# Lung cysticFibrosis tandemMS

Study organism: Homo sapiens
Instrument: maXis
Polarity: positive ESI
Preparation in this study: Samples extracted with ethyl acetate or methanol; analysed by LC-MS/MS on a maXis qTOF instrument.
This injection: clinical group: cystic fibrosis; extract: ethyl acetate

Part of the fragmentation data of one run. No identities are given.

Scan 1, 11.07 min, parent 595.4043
strong (30 to 70%): m/z 593.561 592.434 574.551 563.451 558.819 555.377 553.685 530.325 510.277 479.242 459.857 456.324 455.312 437.274 421.192 420.885 392.938 362.924 335.343 333.945 325.237 243.123 226.956 215.117
very strong (over 70%): m/z 593.362 526.287 525.288 265.965

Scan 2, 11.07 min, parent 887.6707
weak (up to 10%): m/z 884.606 821.525 816.520 778.936 715.231 629.306 608.927 496.915 486.368 471.301 457.323 456.279 455.176 453.251 445.529 402.368 330.171 315.202 284.017 240.132 171.008 146.984
medium (10 to 30%): m/z 820.515 819.524 457.273 226.947
strong (30 to 70%): m/z 456.318
very strong (over 70%): m/z 455.313

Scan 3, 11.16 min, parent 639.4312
strong (30 to 70%): m/z 637.540 624.435 618.609 594.594 569.251 559.539 551.357 538.322 467.349 466.206 413.320 397.145 382.125 375.203 364.966 362.359 352.834 312.295 292.301 282.276 272.085 239.969 200.947 199.097 162.832 122.097
very strong (over 70%): m/z 569.312 264.268

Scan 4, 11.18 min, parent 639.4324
strong (30 to 70%): m/z 637.400 619.602 618.424 603.886 595.307 577.703 570.326 568.311 553.294 532.306 439.240 428.190 413.377 375.194 368.390 364.206 337.342 311.304 277.079 265.963 264.261 228.963 214.129 200.953 173.075 155.085
very strong (over 70%): m/z 569.316 379.912

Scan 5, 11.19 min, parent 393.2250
strong (30 to 70%): m/z 391.295 390.245 387.143 375.349 354.270 352.191 329.210 327.250 304.702 298.916 298.307 271.164 270.195 269.077 242.924 235.130 149.031
very strong (over 70%): m/z 391.193

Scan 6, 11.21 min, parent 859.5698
medium (10 to 30%): m/z 857.753 857.562 855.890 791.485 759.366 721.582 667.546 658.611 504.362 457.271 444.887 407.103 362.935 345.680 314.962 299.976 251.024 226.950 197.973 166.065 143.121
strong (30 to 70%): m/z 442.299 394.995 391.905 323.167 245.158 243.945
very strong (over 70%): m/z 441.293

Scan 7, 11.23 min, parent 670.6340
medium (10 to 30%): m/z 646.272 640.243 624.593 605.493 604.643 602.283 583.406 571.274 516.352 486.007 447.896 393.293 362.916 358.909 337.123 265.962 241.076 228.093 218.915 189.085 165.089 165.013 155.075
strong (30 to 70%): m/z 668.407 667.509 226.955 158.963
very strong (over 70%): m/z 667.399

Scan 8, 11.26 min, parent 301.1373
very strong (over 70%): m/z 299.220 299.187 298.348 283.179 229.038 169.008 163.012

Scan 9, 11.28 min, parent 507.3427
medium (10 to 30%): m/z 505.501 504.200 462.142 457.219 439.122 436.874 423.272 409.140 407.391 377.302 372.118 331.959 317.175 304.962 254.237 165.097 163.073
strong (30 to 70%): m/z 505.310 449.792 437.233 382.191 265.960 254.145 201.161 151.966 142.058 130.989
very strong (over 70%): m/z 441.297

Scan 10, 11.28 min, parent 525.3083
medium (10 to 30%): m/z 522.323 522.218 459.289 388.878 299.060 257.256 249.202 245.086 230.111 217.194 214.129 160.982 135.981
strong (30 to 70%): m/z 523.597 523.361 523.283 506.518 476.958 458.045 455.319 374.224 269.304 256.262 207.173 109.099
very strong (over 70%): m/z 522.595 507.526 268.302

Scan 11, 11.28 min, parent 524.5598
medium (10 to 30%): m/z 522.585 521.372 519.190 506.526 504.848 503.305 495.443 494.491 437.244 409.381 398.184 389.137 385.141 381.347 377.232 365.406 326.135 320.860 285.060 277.042 257.262 248.195 227.136 212.777 158.971
strong (30 to 70%): m/z 269.306 256.260
very strong (over 70%): m/z 268.300

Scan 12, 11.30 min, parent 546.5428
strong (30 to 70%): m/z 544.819 544.209 530.383 526.342 522.760 500.865 481.260 415.195 387.162 345.015 339.142 298.354 274.229 272.972 247.206 239.082
very strong (over 70%): m/z 544.338 544.283 529.380 502.260 490.399 441.299 423.661 270.980 216.927 167.081 127.154 100.883

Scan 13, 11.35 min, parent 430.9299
weak (up to 10%): m/z 429.382 429.251 429.177 428.268 416.251 387.127 345.229 307.961 294.943 247.857 221.073 209.042 163.112
medium (10 to 30%): m/z 429.324 415.253 320.857 311.297 311.114 287.140 261.125 227.952 203.102 167.066 165.089 158.964 149.023 108.029
very strong (over 70%): m/z 226.952

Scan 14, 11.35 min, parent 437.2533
strong (30 to 70%): m/z 434.209 434.138 390.229 234.980 184.982 173.116 157.138 98.986
very strong (over 70%): m/z 435.341 435.246 435.218 435.131 434.379 417.252 406.886 359.660 324.269 322.230 320.875 217.106 203.136 156.891 129.989

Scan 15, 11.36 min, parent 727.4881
strong (30 to 70%): m/z 725.574 724.652 697.286 685.450 659.551 658.621 645.787 603.377 589.835 509.014 506.983 459.294 439.323 349.181 341.701 339.285 338.842 252.884 135.006
very strong (over 70%): m/z 725.403 724.553 590.478 589.486 585.980 455.316 392.311 311.262 226.949

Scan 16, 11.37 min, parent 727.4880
strong (30 to 70%): m/z 725.980 723.854 710.540 659.688 642.344 597.036 592.892 591.391 589.602 554.865 520.003 420.881 399.185 361.288 311.181 303.155 297.301 257.046 214.118
very strong (over 70%): m/z 725.421 724.508 723.568 658.641 658.379 641.351 616.333 590.490 459.893

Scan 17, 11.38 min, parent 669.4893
medium (10 to 30%): m/z 666.977 666.943 624.937 604.546 580.661 516.289 498.901 477.706 472.913 428.268 400.869 396.388 369.189 362.930 311.295 303.227 295.944 294.943 250.177 236.238 231.202 165.087 132.096
strong (30 to 70%): m/z 667.488 666.625 430.917 226.956
very strong (over 70%): m/z 667.400

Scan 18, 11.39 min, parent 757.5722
medium (10 to 30%): m/z 755.565 714.570 693.537 686.932 626.496 619.532 583.387 557.394 538.847 518.991 480.244 357.163 345.096 337.122 267.087 228.087 216.915 158.964 146.981 116.055 97.052
strong (30 to 70%): m/z 755.134 754.871 556.850 248.242 184.072 133.986
very strong (over 70%): m/z 755.457

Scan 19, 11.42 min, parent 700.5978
weak (up to 10%): m/z 469.329 456.318 296.873 247.234 209.042 184.077 183.977 115.886
medium (10 to 30%): m/z 698.437 697.636 697.460 697.411 683.572 669.958 631.516 538.505 521.512 502.495 498.900 339.296 282.280 265.274 158.965
strong (30 to 70%): m/z 682.561 520.507 430.906 226.949
very strong (over 70%): m/z 264.269

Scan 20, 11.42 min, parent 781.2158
strong (30 to 70%): m/z 778.556 778.286 744.218 743.176 725.306 713.476 656.331 605.892 511.903 504.096 469.916 450.131 429.092 391.106 361.024 357.059 356.066 282.049 281.051 267.995 225.060 225.036 223.062 184.072 172.155 146.983 135.006
very strong (over 70%): m/z 601.522

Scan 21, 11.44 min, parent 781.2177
strong (30 to 70%): m/z 779.489 778.992 778.496 777.837 696.557 634.753 566.904 525.357 511.932 448.130 445.137 438.119 427.228 357.071 342.021 337.093 282.040 255.190 226.951 225.039 223.077 215.065 158.961
very strong (over 70%): m/z 634.869 372.105 371.101 184.077 146.982

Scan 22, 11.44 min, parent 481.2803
medium (10 to 30%): m/z 479.254 478.794 475.478 445.370 443.323 439.336 439.127 411.188 365.749 308.960 281.301 209.042 201.119
strong (30 to 70%): m/z 459.341 446.794 442.304 345.226 311.704 266.964 149.028
very strong (over 70%): m/z 441.296

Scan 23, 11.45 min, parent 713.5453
medium (10 to 30%): m/z 709.593 656.907 644.580 641.508 637.453 595.701 591.198 542.378 513.338 444.304 441.950 435.873 430.903 405.980 389.248 307.947 264.981 227.199 184.075 158.959 148.133
strong (30 to 70%): m/z 711.486 710.455 700.564 614.902 268.957 174.131
very strong (over 70%): m/z 711.425

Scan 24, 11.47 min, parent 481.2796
strong (30 to 70%): m/z 479.387 479.293 479.245 478.528 478.296 453.196 442.299 441.293 435.226 410.135 339.164 317.094 307.190 292.257 285.729 281.294 265.957 265.159 257.237 227.202 213.123 181.120 143.009
very strong (over 70%): m/z 226.953 213.019 149.026

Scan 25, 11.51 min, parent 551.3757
medium (10 to 30%): m/z 549.480 534.976 515.318 503.234 485.087 484.566 467.344 441.306 427.186 333.218 328.947 326.045 317.080 303.210 298.351 284.161 265.973 213.952 207.942 184.104 167.960
strong (30 to 70%): m/z 549.313 548.352 482.263 465.239 303.141 142.066
very strong (over 70%): m/z 481.261

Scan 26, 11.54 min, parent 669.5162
medium (10 to 30%): m/z 666.682 653.612 637.061 623.625 583.811 557.291 537.870 508.387 495.271 469.936 427.820 419.226 391.154 375.145 357.964 329.239 312.210 265.934 253.194 226.998 214.150 213.115 212.143 162.860
strong (30 to 70%): m/z 667.526 265.962 158.961
very strong (over 70%): m/z 667.410

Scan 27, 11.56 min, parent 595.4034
medium (10 to 30%): m/z 593.499 593.332 577.512 565.371 563.537 526.338 462.887 459.939 422.909 382.266 369.228 362.922 339.271 282.932 253.062 249.998 217.109 184.885 155.070 127.033
strong (30 to 70%): m/z 593.367 592.361 527.292 226.952 199.096 174.084 129.998
very strong (over 70%): m/z 525.297

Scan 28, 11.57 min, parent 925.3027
medium (10 to 30%): m/z 447.118 446.123 430.085 429.027 370.739 365.145 360.035 299.062 268.869 267.999 251.977 225.036
strong (30 to 70%): m/z 923.009 445.124 429.089 373.099 372.105 371.103 359.026 357.071 356.067 341.018 285.006 281.051 226.952
very strong (over 70%): m/z 922.010 355.069 267.001

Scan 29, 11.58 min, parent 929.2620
medium (10 to 30%): m/z 226.951
strong (30 to 70%): m/z 925.268 519.154 504.102 448.116 447.120 445.119 431.082 430.912 375.080 373.097 371.104 360.028 359.029 358.067 357.069 342.022 341.021 301.058 300.061 285.014 281.043 267.004 223.062
very strong (over 70%): m/z 926.266 372.106 356.071 355.072

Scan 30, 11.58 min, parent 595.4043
strong (30 to 70%): m/z 593.530 593.376 593.312 592.345 591.354 551.834 550.596 527.292 526.294 511.330 397.217 391.906 362.920 352.199 337.284 325.058 320.865 312.284 287.228 259.082 252.894 240.271 200.094 189.086 180.166 177.113 158.964
very strong (over 70%): m/z 525.287

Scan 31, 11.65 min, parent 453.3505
weak (up to 10%): m/z 451.329 450.319 433.392 432.820 419.749 410.993 407.202 397.949 387.138 318.860 267.116 242.096 238.973 205.044 195.060 188.043 176.023 175.014 134.150
medium (10 to 30%): m/z 451.213 385.238 382.299 355.851 329.177 314.979 256.213 173.913
very strong (over 70%): m/z 187.036

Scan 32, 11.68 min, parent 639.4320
strong (30 to 70%): m/z 637.658 636.833 636.419 632.338 607.032 593.584 582.709 528.268 502.918 449.214 442.279 320.261 293.171 293.141 277.042 264.291 255.084 230.105 226.948 223.127 185.112 158.984 129.065
very strong (over 70%): m/z 637.408 636.647 591.298 569.311 268.303

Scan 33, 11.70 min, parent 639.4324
strong (30 to 70%): m/z 637.499 636.671 633.540 623.393 617.405 594.108 586.640 583.229 569.307 553.306 431.923 415.190 413.045 366.365 364.927 333.952 331.177 301.066 283.259 270.967 269.312 256.274 200.950 186.083 181.163 158.976 137.006
very strong (over 70%): m/z 637.383

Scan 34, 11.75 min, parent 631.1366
medium (10 to 30%): m/z 629.305 629.246 628.897 617.430 589.317 559.274 503.147 503.089 489.399 473.212 399.237 359.011 306.148 291.237 272.075 265.166 216.918 162.969 158.963 157.086 150.079 133.090
strong (30 to 70%): m/z 629.318 627.363 430.911 226.948 183.163
very strong (over 70%): m/z 362.925

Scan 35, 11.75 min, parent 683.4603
medium (10 to 30%): m/z 681.583 680.021 679.494 679.451 667.535 651.431 617.502 615.357 613.332 547.937 520.801 519.939 477.184 463.781 416.152 410.856 408.955 353.282 331.209 331.122 329.207 297.274 295.192 226.953 169.080 167.097
strong (30 to 70%): m/z 616.497
very strong (over 70%): m/z 615.491

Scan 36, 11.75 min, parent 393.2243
strong (30 to 70%): m/z 391.267 391.240 391.145 387.232 360.347 344.150 343.195 326.074 319.177 259.084 257.058 253.172 248.917 235.023 197.977 194.017 129.989 122.112 120.993 107.008
very strong (over 70%): m/z 391.185 229.161 149.023

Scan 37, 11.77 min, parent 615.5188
weak (up to 10%): m/z 613.506 598.140 579.115 420.993 300.063 248.070
medium (10 to 30%): m/z 402.979 374.088 359.066 358.067 301.060 287.008 286.006 283.046 282.050 281.051 270.002 267.001 241.093 239.094 222.083 221.088
strong (30 to 70%): m/z 613.335 612.184 357.071 356.071 355.072
very strong (over 70%): m/z 613.182

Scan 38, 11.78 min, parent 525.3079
strong (30 to 70%): m/z 523.602 523.356 523.228 522.269 485.351 483.366 464.064 441.164 435.379 407.207 381.382 337.788 331.390 323.131 322.062 320.868 319.213 285.292 263.116 241.212 227.205 219.127 211.109 210.113 193.087 147.067
very strong (over 70%): m/z 522.613 455.305

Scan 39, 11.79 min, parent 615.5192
medium (10 to 30%): m/z 613.512 594.031 580.131 579.122 513.234 417.029 402.982 393.198 308.768 286.004 285.015 281.048 267.001 241.193 241.093 239.096 221.086 209.051 200.950 147.062
strong (30 to 70%): m/z 358.068 356.069 355.067 287.012
very strong (over 70%): m/z 613.343 613.180 612.184 357.065

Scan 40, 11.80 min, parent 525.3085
strong (30 to 70%): m/z 523.429 521.410 485.372 462.810 458.940 454.264 447.235 439.377 437.237 412.374 389.185 389.032 379.970 371.156 361.114 317.105 309.142 279.083 256.963 227.157 226.956 215.097 189.014 188.121 122.095 108.085
very strong (over 70%): m/z 523.591 523.356

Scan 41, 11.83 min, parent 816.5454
medium (10 to 30%): m/z 814.672 814.578 814.477 813.524 813.312 812.611 687.774 683.468 642.465 641.517 616.273 615.493 540.909 415.105 407.202 364.179 361.072 326.980 265.153 250.010 198.971 158.972 152.942 120.969
strong (30 to 70%): m/z 463.219 265.258 184.072
very strong (over 70%): m/z 226.949

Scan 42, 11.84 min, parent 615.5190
weak (up to 10%): m/z 539.097 304.976
medium (10 to 30%): m/z 613.540 613.178 612.860 612.361 608.357 582.897 579.109 577.506 577.157 415.263 363.155 358.063 356.072 317.395 282.099 281.054 277.145 273.086 270.257 211.014 205.103 173.075 164.168 160.977 149.047
very strong (over 70%): m/z 613.338

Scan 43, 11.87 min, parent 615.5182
weak (up to 10%): m/z 613.939 613.846 613.500 602.587 578.856 563.877 560.612 528.229 523.284 505.909 416.039 415.033 392.327 325.281 284.042 282.059 275.185 240.092 237.182 224.240 215.179 200.068 167.118 96.082
medium (10 to 30%): m/z 613.280 612.171 357.061
very strong (over 70%): m/z 613.339

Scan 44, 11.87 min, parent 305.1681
medium (10 to 30%): m/z 303.207 302.100 278.223 277.046 253.125 231.078 173.174 129.989 109.101
strong (30 to 70%): m/z 303.140 301.346 261.039 257.889 243.880 219.063 159.187
very strong (over 70%): m/z 303.105

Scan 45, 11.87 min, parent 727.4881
strong (30 to 70%): m/z 725.885 725.643 724.498 723.573 723.470 687.644 661.443 657.545 644.606 620.960 581.549 576.571 557.268 547.328 514.903 479.256 455.278 385.239 339.293 306.068 265.088 242.884 221.203 184.980
very strong (over 70%): m/z 725.422 685.437 287.134 275.040

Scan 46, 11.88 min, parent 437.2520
strong (30 to 70%): m/z 418.249 398.054 393.171 390.136 374.318 373.114 372.146 311.227 300.252 299.088 267.146 251.987 215.080 190.802 169.047 129.989
very strong (over 70%): m/z 435.218

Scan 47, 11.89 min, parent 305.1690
medium (10 to 30%): m/z 302.864 275.034 269.829 266.035 260.185 252.000 239.267 238.908 235.045 232.842 205.779 200.100 198.995 192.024 158.975 148.095 129.986
strong (30 to 70%): m/z 303.139 113.064
very strong (over 70%): m/z 303.103

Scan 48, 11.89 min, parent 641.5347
weak (up to 10%): m/z 639.792 638.638 638.373 638.212 637.926 618.267 607.735 590.566 585.086 577.579 576.929 576.570 574.376 571.321 571.266 553.298 541.360 485.364 378.131 283.266 277.053 269.303 268.295 264.269 226.950 217.104 122.093
very strong (over 70%): m/z 639.408

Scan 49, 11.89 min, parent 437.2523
strong (30 to 70%): m/z 435.147 434.268 434.193 433.298 423.429 420.694 367.136 355.185 333.931 275.271 245.096 239.153 167.036 132.119
very strong (over 70%): m/z 435.228 431.743 393.290 388.134 352.117 347.177 329.103 217.101 121.101

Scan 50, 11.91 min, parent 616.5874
medium (10 to 30%): m/z 614.645 585.350 545.328 495.275 484.330 462.938 416.018 411.196 393.321 362.920 277.179 277.139 264.231 263.232 254.250 206.198 173.080 163.107 112.011
strong (30 to 70%): m/z 614.438 602.587 463.195 414.928 339.295 132.084 121.958
very strong (over 70%): m/z 614.341 613.338

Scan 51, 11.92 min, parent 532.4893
medium (10 to 30%): m/z 529.311 529.273 498.921 396.088 325.058 283.163 184.969 156.082 129.070
strong (30 to 70%): m/z 530.811 530.400 530.334 515.418 474.429 390.304 387.217 362.314 336.232 324.986 309.135 276.083 257.078 226.964 184.110 173.080 133.083
very strong (over 70%): m/z 529.817 363.160
